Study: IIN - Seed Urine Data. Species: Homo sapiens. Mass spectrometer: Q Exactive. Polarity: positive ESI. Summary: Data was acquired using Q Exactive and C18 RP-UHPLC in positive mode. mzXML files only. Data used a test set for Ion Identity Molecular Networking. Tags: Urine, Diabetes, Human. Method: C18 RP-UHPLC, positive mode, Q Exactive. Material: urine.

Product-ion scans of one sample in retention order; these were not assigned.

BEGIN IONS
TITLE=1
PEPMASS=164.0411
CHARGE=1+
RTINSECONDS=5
56.9652 8
80.9451 7
84.9598 100
98.9866 14
99.0441 2
100.0756 7
101.9863 5
102.9703 28
105.0329 12
116.9663 22
116.9972 26
119.9969 6
120.9810 17
135.0078 46
139.0301 8
139.9822 38
140.0299 2
140.9824 6
141.0251 96
141.9784 8
144.9920 5
153.0187 5
164.0415 38
END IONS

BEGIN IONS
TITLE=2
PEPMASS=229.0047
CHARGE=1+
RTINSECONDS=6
61.0400 3
83.0217 5
115.9819 5
141.9590 6
142.9433 3
151.0390 6
157.9921 6
158.9881 100
159.9883 3
163.9404 3
168.9725 7
182.9993 9
184.9646 6
185.9492 3
186.9828 23
200.0141 5
201.0096 62
END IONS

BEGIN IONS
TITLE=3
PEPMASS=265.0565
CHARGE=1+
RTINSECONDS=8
84.9597 16
98.9868 6
101.9862 4
102.9699 5
116.9967 7
130.0498 6
135.0078 6
144.9921 31
163.0027 100
177.0290 3
177.9671 8
181.0133 13
195.9773 3
205.0244 14
210.0051 3
END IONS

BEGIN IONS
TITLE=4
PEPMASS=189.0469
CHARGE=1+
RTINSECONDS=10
56.9655 3
61.0400 5
65.0323 3
84.0442 3
86.0966 3
88.9525 4
91.9276 3
97.1012 3
104.9710 3
105.8823 4
119.0301 26
130.0495 3
137.0408 20
147.0251 100
148.0264 7
149.0135 4
161.0522 19
165.0358 26
165.9871 6
166.9521 6
179.0630 6
END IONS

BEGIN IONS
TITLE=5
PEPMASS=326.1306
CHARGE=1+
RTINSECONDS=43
61.0401 2
69.0702 3
85.0285 2
115.0754 11
132.0444 100
133.0480 4
133.0859 3
134.0601 4
141.0182 4
141.1134 3
150.0551 9
151.0386 3
194.1038 3
204.0693 3
211.1055 8
213.0484 12
281.1107 2
326.1320 17
END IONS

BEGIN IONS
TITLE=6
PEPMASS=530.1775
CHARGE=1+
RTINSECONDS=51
144.0808 3
146.0601 18
159.0920 2
188.0707 100
189.0740 6
205.0973 26
END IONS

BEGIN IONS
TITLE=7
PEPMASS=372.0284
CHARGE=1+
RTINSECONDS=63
98.9868 4
114.0664 4
116.9974 6
121.0284 9
135.0077 6
177.1019 7
178.0179 6
180.0328 4
180.0650 10
195.1128 5
196.0278 5
196.0976 7
198.0435 4
206.0126 21
223.0400 2
224.0232 100
225.0265 4
230.0238 19
242.0335 20
248.0341 41
266.0448 46
284.0554 5
287.9852 11
311.9961 8
330.0066 32
348.0161 2
END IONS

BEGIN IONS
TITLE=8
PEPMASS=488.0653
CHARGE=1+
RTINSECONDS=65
57.0409 2
70.0348 2
74.0582 2
84.0809 3
86.0964 3
98.1266 2
133.0335 3
135.0083 3
148.0784 2
177.0183 11
177.0557 3
180.0880 100
181.0925 2
194.0186 4
208.0292 4
214.9640 8
233.0446 3
233.0687 3
250.0380 9
257.9800 11
272.0547 4
275.0547 4
284.9944 4
287.9844 3
293.0650 4
294.1809 3
305.9948 3
306.1101 3
312.1917 4
324.1228 5
330.0072 3
338.1027 4
356.1142 11
END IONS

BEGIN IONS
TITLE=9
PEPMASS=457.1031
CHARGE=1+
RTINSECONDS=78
56.9652 3
192.0331 28
210.0438 100
211.0468 4
218.0121 3
228.0544 19
236.0230 54
237.0271 3
254.0334 98
255.0370 6
272.0439 6
278.0435 5
296.0552 3
327.1013 27
328.1046 3
345.1122 4
353.0810 7
358.0590 2
371.0910 3
397.0709 59
398.0733 6
415.0815 27
416.0844 3
END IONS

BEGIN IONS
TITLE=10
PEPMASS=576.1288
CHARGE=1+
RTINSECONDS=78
56.9651 2
174.0211 2
192.0329 30
210.0437 100
211.0471 4
218.0114 4
228.0542 20
236.0228 56
237.0262 2
254.0332 97
255.0368 4
272.0435 5
327.1011 30
328.1036 2
345.1121 5
353.0806 7
358.0596 3
371.0911 3
397.0705 74
398.0735 6
415.0809 28
416.0847 3
END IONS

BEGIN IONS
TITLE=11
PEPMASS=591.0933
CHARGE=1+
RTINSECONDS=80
70.0653 4
105.0334 15
118.0651 38
194.9983 2
205.9909 3
206.9963 8
208.0063 14
219.0216 11
225.0077 8
226.9878 5
266.0495 5
271.0289 5
282.0450 12
285.0438 7
286.0404 5
296.0594 7
300.0543 2
303.0166 3
310.0392 34
323.0482 9
324.0560 16
325.0630 68
327.0416 13
328.0499 100
329.0527 6
340.0509 37
341.0557 11
342.0287 6
342.0698 5
343.0750 10
368.0437 4
412.0351 11
413.0409 7
END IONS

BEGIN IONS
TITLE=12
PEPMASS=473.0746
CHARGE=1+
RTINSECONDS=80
105.0335 14
118.0651 50
130.0652 2
150.9837 4
182.9742 4
208.0055 47
209.9846 3
221.9852 2
225.0320 17
226.0159 10
233.0003 3
250.0268 14
251.0098 4
251.9939 2
268.0416 8
286.0484 2
294.0164 2
310.0395 4
325.0630 100
326.0657 9
327.0424 4
328.0499 10
329.0523 4
340.0501 2
341.0573 5
343.0739 22
413.0428 7
END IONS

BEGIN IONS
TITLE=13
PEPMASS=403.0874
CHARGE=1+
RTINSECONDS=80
85.0284 3
105.0335 30
114.0661 4
134.0599 6
141.0182 5
149.1074 2
162.0547 5
191.1185 5
209.1300 3
224.0294 100
225.0327 4
227.1394 34
295.1009 5
300.0797 2
339.0918 3
344.0700 3
383.0811 6
END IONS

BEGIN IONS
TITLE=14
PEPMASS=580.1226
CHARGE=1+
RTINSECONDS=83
105.0333 4
166.0948 3
192.0322 4
196.0259 25
197.1289 4
210.0438 18
211.0461 4
214.0365 99
231.0539 4
232.0478 20
233.0342 4
236.0228 10
240.0159 48
254.0330 15
254.1319 3
255.0367 11
256.0353 6
257.0308 3
258.0259 100
276.0364 4
295.1022 5
327.1014 3
331.0947 36
334.7865 3
349.1051 4
357.0732 12
383.0823 20
384.0875 5
398.0706 3
399.0764 5
400.0758 13
401.0637 72
401.1123 4
402.0545 6
417.0864 5
419.0751 32
END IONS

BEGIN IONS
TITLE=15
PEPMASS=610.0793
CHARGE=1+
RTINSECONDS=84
65.9803 2
70.0654 22
86.0603 3
105.0335 6
118.0651 4
171.0765 5
192.0328 23
210.0437 70
228.0541 16
236.0228 62
254.0334 100
272.0422 4
311.7601 2
325.0665 7
327.1021 24
329.0537 4
351.0641 19
369.0768 6
397.0706 100
398.0730 9
413.0419 4
415.0819 44
537.2224 3
END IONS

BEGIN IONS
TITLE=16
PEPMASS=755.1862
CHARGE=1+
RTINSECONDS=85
134.9905 2
192.0331 13
210.0437 66
228.0546 13
236.0232 54
254.0335 89
272.0438 5
289.8564 2
299.2918 3
317.6675 3
327.1012 19
333.7912 2
345.1110 3
353.0789 4
385.4652 3
393.0847 3
397.0706 100
398.0720 4
415.0807 40
416.0837 3
581.4598 2
END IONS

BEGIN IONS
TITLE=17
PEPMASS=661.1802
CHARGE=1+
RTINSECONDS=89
97.9915 3
116.0019 7
134.0123 5
142.0175 6
160.0280 9
192.0330 6
206.0491 12
210.0433 4
218.0491 4
224.0591 4
259.0750 100
260.0562 9
260.0820 3
277.0855 70
287.0996 3
321.0743 8
438.1332 10
482.1239 36
483.1256 5
END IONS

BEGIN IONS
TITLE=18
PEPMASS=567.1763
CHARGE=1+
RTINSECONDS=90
97.9914 3
116.0018 7
134.0125 6
142.0175 8
160.0281 14
178.0390 3
188.0388 3
192.0331 10
206.0488 13
210.0434 4
218.0490 4
224.0595 5
227.0706 4
259.0750 100
260.0544 4
260.0831 4
277.0854 77
278.0887 3
303.0707 17
312.0690 3
321.0753 4
344.1280 18
345.1100 3
395.1286 4
435.1222 3
479.1962 4
523.1861 3
567.1765 6
END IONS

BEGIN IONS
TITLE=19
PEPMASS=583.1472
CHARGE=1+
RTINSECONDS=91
91.0544 2
130.0499 2
155.0025 3
155.9739 3
157.9897 10
164.9994 3
165.9715 2
175.0164 8
176.0010 2
200.9957 3
208.0055 12
209.0127 2
214.0315 2
230.0266 6
232.0419 19
234.0211 100
235.0241 6
243.0424 5
261.0320 3
273.0312 15
274.0394 44
275.0467 58
276.0267 5
291.0420 3
293.0577 66
294.0611 5
307.0367 49
308.0370 4
319.0370 27
360.1002 7
361.0836 10
393.0906 3
411.1003 6
478.1409 3
END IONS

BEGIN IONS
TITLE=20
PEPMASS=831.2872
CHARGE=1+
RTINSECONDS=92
116.0019 4
134.0123 4
142.0174 6
160.0280 10
178.0383 2
188.0381 2
192.0331 8
206.0486 9
210.0437 3
218.0492 3
224.0597 3
227.0703 4
259.0750 100
260.0587 5
260.0790 3
277.0854 75
278.0888 3
303.0652 2
321.0753 2
344.1281 17
345.1101 3
395.1277 4
479.1968 6
523.1870 5
567.1761 22
568.1794 3
END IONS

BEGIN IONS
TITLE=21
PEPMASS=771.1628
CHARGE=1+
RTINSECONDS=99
157.9900 11
175.0164 7
200.9956 2
208.0061 12
230.0267 2
232.0421 20
234.0211 100
235.0240 6
243.0422 7
259.0759 2
261.0345 3
273.0315 14
274.0393 44
275.0468 65
276.0282 8
293.0577 88
294.0608 6
307.0367 72
308.0390 4
319.0374 31
320.0396 2
360.1002 9
361.0842 13
411.1002 9
478.1422 6
495.1696 2
539.1562 4
583.1467 6
END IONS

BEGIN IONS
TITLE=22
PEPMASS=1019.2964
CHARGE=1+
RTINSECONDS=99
160.0284 5
192.0329 5
206.0487 6
259.0750 100
260.0582 5
260.0794 4
277.0854 71
278.0903 4
287.0989 4
321.0752 9
339.0869 4
344.1278 15
395.1292 4
479.1953 4
491.0782 6
523.1826 3
567.1755 31
568.1780 3
END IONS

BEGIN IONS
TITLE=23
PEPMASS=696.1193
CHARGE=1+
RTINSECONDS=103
116.0013 8
134.0127 8
147.0432 2
188.0379 2
203.0333 2
206.0488 21
218.0481 3
224.0600 3
259.0750 100
260.0591 10
260.0827 2
265.1170 3
270.0723 3
277.0853 82
287.0999 54
303.0639 3
316.7583 3
321.0753 46
322.0796 3
339.0858 14
379.8819 2
491.0792 45
492.0837 3
509.0889 12
529.3844 2
END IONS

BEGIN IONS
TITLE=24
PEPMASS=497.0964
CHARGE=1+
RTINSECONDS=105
83.0216 2
123.0529 4
140.0405 2
152.0322 3
232.9848 8
265.1169 3
270.0736 10
287.0997 100
288.1029 4
309.0815 21
END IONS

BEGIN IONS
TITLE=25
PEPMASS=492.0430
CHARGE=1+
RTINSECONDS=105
61.0400 20
86.0964 2
97.9911 3
98.9867 5
116.0018 3
116.9967 3
134.0126 4
170.1510 2
181.0174 13
199.0276 32
206.0487 11
208.8324 2
217.0381 5
218.0495 3
223.0391 5
225.0551 3
229.0637 4
241.0482 17
244.9786 10
254.9553 2
259.0756 45
260.0809 6
262.9896 62
277.0851 34
278.0902 4
281.0005 12
287.0002 23
287.0998 41
305.0107 100
306.0142 3
314.9651 2
321.0743 12
322.0789 3
323.0219 45
339.0857 3
END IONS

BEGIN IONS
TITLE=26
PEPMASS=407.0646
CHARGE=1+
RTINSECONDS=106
98.9865 8
116.9973 8
135.0076 5
141.1133 5
181.0170 20
188.0702 2
199.0276 46
217.0380 6
223.0393 11
225.0548 5
241.0496 21
244.9785 18
262.9893 66
263.9915 2
280.9993 12
287.0001 23
305.0107 100
306.0133 6
323.0216 44
347.0336 7
END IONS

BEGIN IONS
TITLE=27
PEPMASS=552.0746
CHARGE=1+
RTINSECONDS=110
61.0400 13
181.0167 4
199.0276 13
206.0491 2
223.0382 3
232.8027 2
241.0504 13
244.9788 10
259.0760 14
262.9890 32
277.0863 8
280.9990 4
287.0009 18
287.0994 13
305.0109 100
321.0756 8
323.0215 40
347.0344 10
END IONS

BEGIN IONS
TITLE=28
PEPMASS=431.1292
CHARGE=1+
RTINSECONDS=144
61.0400 84
85.0284 4
86.0965 6
141.0181 4
149.0596 3
162.1124 5
177.0546 100
178.0577 4
195.0651 36
219.1356 4
237.1463 3
255.1206 4
255.1697 3
END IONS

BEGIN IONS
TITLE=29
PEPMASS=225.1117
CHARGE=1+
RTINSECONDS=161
67.0543 7
79.0544 10
80.0496 10
81.0333 7
91.0541 15
93.0698 9
95.0491 12
95.0850 7
105.0697 14
107.0491 8
107.0852 8
117.0699 8
119.0855 53
121.0641 7
123.0799 9
127.0384 6
133.1011 26
137.0958 12
143.0854 17
147.0803 44
149.0955 7
161.0960 100
162.1275 8
163.1107 7
164.1068 48
165.0910 41
179.1055 53
179.1180 10
180.1008 12
182.1174 34
189.0909 80
207.1006 53
207.1478 8
208.0959 8
208.1331 19
225.1090 87
END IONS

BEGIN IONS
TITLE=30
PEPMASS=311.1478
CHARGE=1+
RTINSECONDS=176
59.0495 23
81.0336 11
81.0700 31
85.0284 11
93.0699 28
95.0854 11
105.0699 36
107.0855 35
109.1012 27
119.0854 36
121.1011 36
131.0703 28
133.1011 37
135.1167 27
143.0854 12
145.1012 31
147.0803 12
147.1168 40
149.1326 13
157.1011 18
159.0289 13
159.1169 40
163.1115 17
169.1013 11
175.1116 20
183.1168 18
187.1116 14
201.1272 17
205.1223 13
211.1114 16
229.1221 21
247.1326 26
265.1409 11
275.1272 16
293.1372 34
311.1467 100
END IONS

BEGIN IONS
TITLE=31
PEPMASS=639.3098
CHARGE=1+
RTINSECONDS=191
151.0478 3
152.0318 4
153.1275 2
169.0583 6
193.1199 55
199.0208 3
217.0316 2
276.1198 5
293.1467 100
294.1497 6
369.1519 64
370.1581 5
END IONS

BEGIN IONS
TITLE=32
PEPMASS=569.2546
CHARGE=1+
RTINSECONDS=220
61.0400 13
83.0856 4
85.0284 25
95.0128 2
97.0283 2
103.0388 3
113.0232 3
131.0338 4
139.1482 2
141.0181 100
142.0215 3
159.0287 35
177.0392 8
317.0497 6
END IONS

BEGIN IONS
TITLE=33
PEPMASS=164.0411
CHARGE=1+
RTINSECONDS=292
56.9652 3
76.0217 3
84.9599 16
100.0242 7
100.0756 8
102.9702 5
105.0333 22
106.0370 3
116.9659 5
118.0339 3
119.0850 2
122.0269 14
135.0077 9
139.0292 7
139.9821 9
140.0299 13
141.0250 100
164.0412 41
END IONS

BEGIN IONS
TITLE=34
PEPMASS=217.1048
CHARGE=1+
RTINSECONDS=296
66.9584 2
72.9242 3
74.9313 4
98.9863 7
116.9969 21
135.0075 17
152.9737 35
170.9840 23
171.1185 3
174.9746 3
176.9720 5
217.1045 100
END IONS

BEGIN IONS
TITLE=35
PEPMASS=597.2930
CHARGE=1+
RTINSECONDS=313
62.0581 6
119.0843 7
126.0218 40
153.1322 6
180.1019 100
215.1787 15
241.7551 7
384.3362 9
464.2819 100
END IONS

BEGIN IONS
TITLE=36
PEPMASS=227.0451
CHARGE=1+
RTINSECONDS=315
84.9597 41
98.9865 10
100.1120 3
101.9862 6
102.9702 11
116.9969 13
117.9798 3
119.9970 6
120.9808 4
135.0076 16
143.9965 3
144.9919 25
161.9695 3
162.0073 8
163.0026 100
181.0131 12
186.0185 4
END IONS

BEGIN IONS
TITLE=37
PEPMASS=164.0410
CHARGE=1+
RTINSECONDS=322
56.9652 6
83.0604 3
84.9597 16
100.0243 10
100.0757 6
102.9702 3
105.0332 24
113.9635 2
116.9659 2
118.0349 4
122.0269 6
123.0556 3
123.0921 2
135.0074 8
139.0296 6
139.9820 10
140.0296 16
140.9722 2
141.0249 100
164.0410 37
END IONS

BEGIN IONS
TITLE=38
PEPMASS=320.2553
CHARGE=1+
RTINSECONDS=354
53.9852 2
64.0619 2
86.0411 2
143.0946 3
153.9369 3
274.8527 10
320.2557 100
END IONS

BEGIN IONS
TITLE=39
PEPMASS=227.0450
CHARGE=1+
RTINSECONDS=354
84.9597 41
98.9865 10
101.9862 7
102.9701 11
114.9560 4
115.9639 3
116.9717 3
116.9971 14
117.9797 8
119.9748 2
119.9968 4
120.9807 4
132.9665 3
135.0076 16
143.9968 3
144.9919 27
161.9697 10
162.0071 8
163.0025 100
163.9647 4
181.0131 12
186.0181 5
END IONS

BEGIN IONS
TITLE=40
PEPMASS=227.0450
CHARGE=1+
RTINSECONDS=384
56.9652 2
84.9597 42
98.9865 11
101.9863 5
102.9701 10
114.9564 6
115.9642 4
116.9720 5
116.9970 12
117.9796 12
119.9752 4
119.9968 5
120.9809 5
132.9671 4
134.9620 2
135.0075 15
139.9877 2
143.9965 3
144.9919 26
161.9696 14
162.0072 9
162.9730 2
163.0025 100
163.9648 5
181.0130 13
186.0185 6
END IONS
